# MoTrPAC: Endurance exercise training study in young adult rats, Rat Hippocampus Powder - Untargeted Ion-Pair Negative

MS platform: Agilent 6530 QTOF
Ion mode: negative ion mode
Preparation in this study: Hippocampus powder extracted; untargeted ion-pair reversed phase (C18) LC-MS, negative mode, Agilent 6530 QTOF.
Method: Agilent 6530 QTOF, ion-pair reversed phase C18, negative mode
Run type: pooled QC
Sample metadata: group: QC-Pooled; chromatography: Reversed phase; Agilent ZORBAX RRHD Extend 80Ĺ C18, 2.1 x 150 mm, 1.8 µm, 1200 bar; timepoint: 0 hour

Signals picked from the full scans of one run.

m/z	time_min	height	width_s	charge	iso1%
623.960	5.72	1.1e3	7	-	-
462.032	5.74	2.2e3	7	-	-
516.008	5.74	2.1e3	7	1	31
690.022	5.74	2.0e3	8	-	-
645.121	5.74	1.7e3	10	-	-
451.009	5.74	1.1e3	4	-	-
647.135	5.74	1.1e3	11	-	-
496.026	5.74	1.0e3	10	-	-
174.016	5.77	1.4e3	14	-	-
196.028	5.79	1.8e3	4	-	-
1033.988	5.81	2.1e3	12	-	-
435.957	5.81	1.5e3	8	1	43
925.275	5.81	1.0e3	5	-	-
367.051	5.82	1.7e3	5	-	-
982.997	5.84	1.6e3	13	-	-
57.035	5.84	1.4e3	11	-	-
940.002	5.84	1.3e3	14	-	-
423.039	5.84	1.2e3	5	-	-
383.047	5.84	1.0e3	9	-	-
147.030	5.86	3.6e3	9	-	-
505.135	5.86	1.4e3	5	-	-
209.030	5.87	4.9e3	9	-	-
639.187	5.87	4.1e3	4	-	-
1040.038	5.87	3.4e3	12	1	32
965.999	5.87	3.1e3	8	-	-
102.976	5.87	2.9e3	7	-	-
540.120	5.87	2.4e3	4	-	-
522.107	5.87	1.9e3	5	-	-
671.125	5.87	1.9e3	4	-	-
553.037	5.87	1.2e3	4	-	-
863.149	5.87	1.1e3	4	-	-
429.059	5.89	3.9e3	5	-	-
87.009	5.89	3.4e3	7	-	-
738.164	5.89	2.0e3	4	-	-
1135.333	5.89	1.5e3	9	1	84
310.203	5.89	1.4e3	4	-	-
401.057	5.91	1.5e3	8	-	-
421.076	5.91	1.2e3	5	-	-
800.003	5.92	2.6e3	11	-	-
526.035	5.92	2.2e3	4	-	-
624.013	5.92	2.0e3	3	1	64
1130.037	5.92	1.8e3	5	1	43
296.008	5.92	1.6e3	8	-	-
343.022	5.92	1.2e3	9	-	-
722.989	5.94	4.4e3	4	-	-
1017.971	5.94	2.2e3	6	1	33
820.966	5.94	1.9e3	5	-	-
602.030	5.94	1.6e3	5	-	-
857.700	5.94	1.5e3	3	-	-
778.020	5.94	1.4e3	5	-	-
294.928	5.94	1.1e3	8	-	-
759.723	5.94	1.1e3	6	-	-
624.801	5.96	4.8e3	12	-	-
541.789	5.96	3.9e3	4	-	-
888.629	5.96	3.5e3	5	-	-
443.813	5.96	2.9e3	4	-	-
444.819	5.96	2.1e3	4	-	-
790.657	5.96	1.7e3	4	-	-
708.789	5.96	1.3e3	4	-	-
635.769	5.96	1.2e3	5	-	-
684.830	5.97	3.4e3	5	-	-
414.858	5.97	2.5e3	5	-	-
512.834	5.97	2.1e3	5	-	-
196.952	5.97	1.8e3	3	-	-
608.837	5.97	1.5e3	6	-	-
706.813	5.97	1.1e3	5	-	-
314.905	5.99	3.7e3	10	-	-
716.138	5.99	3.0e3	5	-	-
510.859	5.99	2.2e3	8	-	-
388.065	5.99	1.3e3	9	-	-
828.747	5.99	1.0e3	6	-	-
412.882	6.01	4.1e3	11	-	-
956.975	6.01	4.0e3	23	-	-
618.161	6.01	4.0e3	5	1	26
590.095	6.01	2.6e3	5	-	-
836.096	6.01	2.1e3	5	-	-
216.928	6.01	1.8e3	7	-	-
611.144	6.01	1.6e3	15	-	-
934.073	6.01	1.1e3	4	-	-
526.824	6.02	4.4e3	13	-	-
728.794	6.02	1.9e3	9	-	-
428.848	6.04	2.2e3	14	-	-
646.784	6.06	2.8e3	9	-	-
956.678	6.06	1.6e3	10	-	-
532.841	6.07	4.5e3	10	-	-
842.736	6.07	3.9e3	10	-	-
612.147	6.07	1.1e3	9	-	-
434.864	6.09	2.3e3	9	-	-
750.776	6.09	2.0e3	8	-	-
962.694	6.09	1.6e3	8	-	-
848.750	6.09	1.1e3	9	-	-
456.011	6.09	1.1e3	16	-	-
864.719	6.11	2.3e3	9	-	-
652.801	6.11	1.7e3	8	-	-
553.139	6.11	1.1e3	8	-	-
124.992	6.12	2.4e3	6	-	-
548.808	6.12	1.2e3	10	-	-
137.892	6.12	1.2e3	10	-	-
766.744	6.14	1.1e3	7	-	-
688.878	6.16	2.0e3	7	-	-
574.934	6.17	3.2e3	7	-	-
694.893	6.17	2.6e3	9	-	-
906.812	6.17	1.4e3	8	-	-
792.874	6.17	1.1e3	8	-	-
476.959	6.19	3.6e3	7	-	-
596.917	6.19	2.6e3	7	-	-
808.834	6.19	1.7e3	8	-	-
590.902	6.19	1.3e3	8	-	-
135.895	6.21	3.0e3	17	-	-
710.862	6.21	1.9e3	5	-	-
954.926	6.21	1.3e3	7	-	-
612.883	6.21	1.1e3	5	-	-
736.988	6.22	3.8e3	8	1	21
856.947	6.22	3.2e3	9	1	31
779.081	6.22	2.8e3	6	1	26
356.999	6.22	2.6e3	9	-	-
378.981	6.22	1.9e3	7	-	-
958.972	6.22	1.8e3	20	-	-
970.889	6.22	1.8e3	8	-	-
814.852	6.22	1.5e3	9	-	-
976.905	6.22	1.4e3	13	-	-
1074.880	6.22	1.2e3	6	-	-
758.970	6.24	4.7e3	7	-	-
921.023	6.24	3.7e3	11	1	24
1018.998	6.24	2.2e3	13	1	39
899.041	6.24	2.2e3	12	1	39
850.930	6.24	1.9e3	13	-	-
1012.981	6.24	1.6e3	13	-	-
1138.959	6.24	1.5e3	12	1	31
752.953	6.24	1.5e3	14	-	-
872.913	6.24	1.3e3	13	-	-
915.008	6.24	1.3e3	6	-	-
780.952	6.24	1.1e3	15	-	-
541.035	6.26	4.0e3	15	1	14
1061.093	6.26	3.9e3	9	1	34
878.928	6.26	1.8e3	14	-	-
1040.981	6.26	1.6e3	12	-	-
1132.942	6.26	1.6e3	13	1	29
823.045	6.26	1.3e3	11	-	-
155.865	6.26	1.2e3	13	-	-
1034.974	6.26	1.1e3	12	-	-
716.878	6.26	1.1e3	15	-	-
1083.075	6.27	1.7e3	11	1	34
660.993	6.27	1.7e3	15	1	18
1181.051	6.27	1.4e3	12	1	53
132.901	6.27	1.2e3	13	-	-
153.869	6.29	1.7e3	12	-	-
774.938	6.32	1.2e3	15	-	-
195.811	6.34	1.9e3	5	-	-
197.809	6.34	1.6e3	6	-	-
654.978	6.34	1.1e3	12	-	-
358.949	6.37	1.3e3	12	-	-
243.969	6.47	1.3e3	12	-	-
328.938	6.50	2.0e3	7	-	-
489.044	6.50	1.7e3	6	-	-
196.895	6.50	1.4e3	6	-	-
549.063	6.52	1.6e3	12	-	-
307.035	6.55	1.3e3	8	-	-
425.066	6.57	1.3e3	8	-	-
419.048	6.59	2.5e3	11	-	-
406.318	6.59	1.9e3	11	-	-
201.038	6.59	1.7e3	6	-	-
531.062	6.60	1.9e3	9	-	-
389.038	6.60	1.3e3	9	-	-
940.006	6.60	1.1e3	9	-	-
89.025	6.62	4.7e3	10	-	-
1051.948	6.62	1.6e3	15	-	-
203.083	6.62	1.3e3	5	-	-
1037.936	6.64	1.2e3	16	-	-
229.012	6.65	1.2e3	10	-	-
116.929	6.65	1.2e3	17	-	-
744.991	6.67	2.3e3	6	-	-
647.017	6.67	1.7e3	9	-	-
776.934	6.67	1.2e3	9	-	-
259.023	6.69	3.6e3	9	-	-
401.025	6.69	2.1e3	5	-	-
1110.994	6.69	1.9e3	7	-	-
491.055	6.69	1.6e3	7	-	-
917.001	6.69	1.5e3	7	-	-
938.983	6.69	1.4e3	10	1	59
582.936	6.69	1.2e3	8	-	-
519.054	6.69	1.1e3	9	-	-
910.986	6.69	1.1e3	7	-	-
1152.934	6.69	1.0e3	8	-	-
723.010	6.69	1.0e3	4	-	-
819.027	6.70	3.2e3	7	1	27
797.043	6.70	3.1e3	6	-	-
1185.035	6.70	2.9e3	6	-	-
672.942	6.70	2.0e3	8	-	-
1013.021	6.70	1.8e3	8	-	-
1179.015	6.70	1.8e3	4	1	46
453.021	6.70	1.8e3	7	-	-
595.019	6.70	1.6e3	8	-	-
1188.978	6.70	1.6e3	6	-	-
461.046	6.70	1.5e3	6	-	-
834.996	6.70	1.3e3	7	-	-
1056.917	6.70	1.3e3	5	-	-
1104.988	6.70	1.3e3	5	-	-
570.282	6.70	1.1e3	7	-	-
914.981	6.70	1.1e3	6	-	-
713.044	6.70	1.0e3	6	-	-
655.044	6.70	1.0e3	6	-	-
1091.004	6.72	5.0e3	6	1	90
918.991	6.72	4.8e3	7	1	20
897.008	6.72	4.7e3	5	1	25
724.996	6.72	4.0e3	7	-	-
991.039	6.72	3.8e3	7	1	24
1112.986	6.72	3.8e3	7	1	25
1016.968	6.72	3.4e3	7	1	33
850.969	6.72	3.1e3	9	-	-
1075.037	6.72	2.6e3	5	-	-
946.990	6.72	2.2e3	8	-	-
1001.002	6.72	2.0e3	7	-	-
398.939	6.72	1.4e3	7	-	-
1108.979	6.72	1.4e3	4	-	-
936.965	6.72	1.3e3	7	1	42
754.950	6.72	1.2e3	9	-	-
813.014	6.72	1.1e3	6	-	-
268.983	6.72	1.1e3	10	-	-
742.971	6.72	1.0e3	7	-	-
1022.984	6.74	4.9e3	7	1	27
552.985	6.74	4.1e3	7	-	-
746.978	6.74	3.9e3	7	1	21
78.960	6.74	3.3e3	9	-	-
752.994	6.74	3.2e3	8	-	-
940.975	6.74	3.2e3	7	-	-
650.959	6.74	2.9e3	6	-	-
1119.001	6.74	2.6e3	7	-	-
386.985	6.74	2.5e3	8	-	-
844.954	6.74	2.4e3	9	1	35
1194.994	6.74	2.4e3	5	-	-
440.991	6.74	2.3e3	6	-	-
477.015	6.74	2.3e3	10	-	-
822.971	6.74	2.3e3	7	1	23
574.968	6.74	2.1e3	7	-	-
666.058	6.74	2.1e3	6	-	-
484.958	6.74	2.0e3	9	-	-
1134.966	6.74	1.6e3	8	-	-
570.952	6.74	1.5e3	7	-	-
1136.930	6.74	1.4e3	7	1	42
985.023	6.74	1.4e3	8	-	-
1060.937	6.74	1.4e3	8	-	-
1069.018	6.74	1.3e3	6	-	-
958.956	6.74	1.3e3	6	-	-
664.995	6.74	1.3e3	8	-	-
1130.957	6.74	1.3e3	7	-	-
942.935	6.74	1.2e3	7	-	-
560.950	6.74	1.2e3	6	-	-
838.070	6.74	1.1e3	5	-	-
656.975	6.75	4.6e3	9	-	-
1038.949	6.75	3.2e3	9	-	-
1044.964	6.75	1.8e3	8	-	-
866.938	6.75	1.7e3	9	-	-
1120.961	6.75	1.5e3	7	-	-
350.979	6.75	1.3e3	8	-	-
1142.943	6.75	1.1e3	7	-	-
534.187	6.75	1.1e3	6	-	-
768.961	6.77	1.6e3	8	-	-
872.954	6.77	1.4e3	8	-	-
341.005	6.77	1.3e3	7	-	-
482.102	6.79	4.1e3	6	-	-
389.097	6.79	3.0e3	4	-	-
882.047	6.80	2.1e3	3	-	-
1054.057	6.80	1.8e3	4	-	-
103.041	6.80	1.8e3	5	-	-
829.990	6.80	1.6e3	9	-	-
860.058	6.80	1.5e3	8	-	-
868.084	6.80	1.4e3	6	-	-
654.117	6.80	1.2e3	7	-	-
1017.117	6.82	4.7e3	4	-	-
516.041	6.82	4.4e3	5	1	28
1023.132	6.82	4.4e3	3	1	49
844.097	6.82	4.2e3	4	-	-
995.138	6.82	3.9e3	4	1	58
688.055	6.82	3.3e3	4	-	-
1195.142	6.82	3.2e3	3	1	85
1099.128	6.82	3.1e3	5	-	-
1121.106	6.82	3.1e3	3	-	-
792.045	6.82	3.1e3	4	-	-
851.118	6.82	2.9e3	4	-	-
1039.100	6.82	2.8e3	4	-	-
770.061	6.82	2.5e3	5	-	-
771.066	6.82	2.2e3	5	-	-
1115.097	6.82	1.9e3	7	-	-
863.075	6.82	1.9e3	9	-	-
1035.089	6.82	1.7e3	6	-	-
588.088	6.82	1.7e3	10	-	-
1190.147	6.82	1.7e3	12	-	-
580.121	6.82	1.6e3	6	-	-
1180.182	6.82	1.6e3	4	-	-
1019.122	6.82	1.5e3	4	-	-
801.127	6.82	1.4e3	11	-	-
1032.072	6.82	1.4e3	8	-	-
350.041	6.82	1.4e3	18	-	-
1061.084	6.82	1.4e3	16	-	-
614.013	6.82	1.4e3	14	-	-
999.920	6.82	1.0e3	4	-	-
905.131	6.84	4.1e3	7	1	39
1174.172	6.84	4.0e3	10	1	52
1170.162	6.84	3.1e3	8	-	-
895.171	6.84	2.9e3	5	-	-
1172.158	6.84	2.6e3	8	-	-
1192.144	6.84	2.2e3	9	-	-
1084.163	6.84	2.2e3	11	-	-
679.105	6.84	2.2e3	6	-	-
921.098	6.84	2.1e3	8	-	-
1056.168	6.84	2.0e3	10	-	-
983.001	6.84	1.7e3	18	-	-
843.091	6.84	1.5e3	8	-	-
410.060	6.84	1.4e3	5	-	-
534.010	6.84	1.4e3	11	-	-
1008.168	6.84	1.3e3	6	-	-
1041.045	6.84	1.3e3	30	-	-
693.059	6.84	1.2e3	14	-	-
1118.098	6.84	1.1e3	8	-	-
738.040	6.84	1.1e3	6	-	-
406.003	6.85	4.8e3	11	-	-
755.102	6.85	4.7e3	13	1	32
986.188	6.85	4.1e3	7	1	52
1114.237	6.85	4.0e3	6	1	57
749.086	6.85	3.8e3	12	1	42
1159.789	6.85	3.7e3	6	2	97
1040.201	6.85	3.3e3	8	1	45
1130.202	6.85	3.3e3	7	1	47
1078.150	6.85	3.0e3	4	-	-
841.093	6.85	3.0e3	8	-	-
300.049	6.85	2.4e3	21	-	-
143.047	6.85	2.3e3	9	-	-
128.035	6.85	2.1e3	9	-	-
691.062	6.85	2.1e3	12	-	-
1066.228	6.85	2.1e3	6	-	-
254.079	6.85	2.0e3	8	-	-
741.040	6.85	1.8e3	7	-	-
666.074	6.85	1.7e3	11	-	-
1152.741	6.85	1.7e3	8	-	-
1103.748	6.85	1.6e3	5	-	-
1096.127	6.85	1.6e3	7	-	-
1092.753	6.85	1.5e3	8	2	128
386.004	6.85	1.4e3	4	-	-
477.079	6.85	1.4e3	9	-	-
1170.780	6.87	3.7e3	5	2	116
1037.199	6.87	3.4e3	9	1	43
1073.782	6.87	3.0e3	5	2	67
1122.769	6.87	2.9e3	5	2	86
1084.774	6.87	2.6e3	5	2	106
191.021	6.87	2.6e3	6	-	-
1181.768	6.87	2.1e3	5	2	89
288.066	6.87	2.1e3	7	-	-
1133.755	6.87	2.0e3	5	2	127
1189.756	6.87	2.0e3	5	2	110
1148.181	6.87	1.4e3	6	-	-
920.242	6.87	1.3e3	5	-	-
853.078	6.87	1.3e3	13	-	-
767.056	6.87	1.1e3	6	-	-
1178.766	6.87	1.1e3	6	-	-
166.018	6.89	4.4e3	8	-	-
498.102	6.89	3.2e3	6	-	-
325.990	6.89	2.1e3	12	-	-
508.100	6.89	1.7e3	9	-	-
1059.177	6.89	1.6e3	14	-	-
667.082	6.89	1.4e3	11	-	-
1133.208	6.89	1.2e3	6	-	-
1193.148	6.89	1.2e3	11	-	-
667.126	6.89	1.1e3	8	-	-
612.064	6.90	3.7e3	10	-	-
628.032	6.90	1.8e3	9	-	-
935.110	6.90	1.6e3	9	-	-
1140.761	6.90	1.3e3	4	-	-
805.139	6.90	1.2e3	12	-	-
941.129	6.92	5.0e3	9	1	33
747.133	6.92	4.3e3	7	1	26
1070.180	6.92	2.6e3	6	1	61
936.197	6.92	2.5e3	11	1	45
875.090	6.92	1.9e3	8	-	-
516.045	6.92	1.5e3	9	-	-
740.035	6.92	1.3e3	9	-	-
607.963	6.92	1.2e3	8	-	-
611.144	6.92	1.1e3	40	-	-
621.149	6.92	1.1e3	8	-	-
867.092	6.94	4.0e3	11	1	43
785.085	6.94	3.5e3	8	1	31
1098.181	6.94	2.9e3	8	1	59
730.111	6.94	2.7e3	14	-	-
957.096	6.94	2.6e3	9	-	-
1075.111	6.94	1.9e3	9	-	-
791.097	6.94	1.9e3	11	-	-
1132.121	6.94	1.6e3	9	-	-
1009.069	6.94	1.6e3	5	-	-
316.098	6.94	1.5e3	10	-	-
1094.169	6.94	1.4e3	7	-	-
1188.182	6.94	1.4e3	5	1	67
827.121	6.94	1.3e3	11	-	-
803.056	6.94	1.2e3	11	-	-
585.983	6.94	1.2e3	6	-	-
915.046	6.94	1.0e3	9	-	-
897.075	6.95	4.7e3	9	1	26
552.043	6.95	4.3e3	9	1	23
568.010	6.95	4.3e3	9	-	-
1031.989	6.95	3.9e3	10	1	28
110.986	6.95	3.4e3	12	-	-
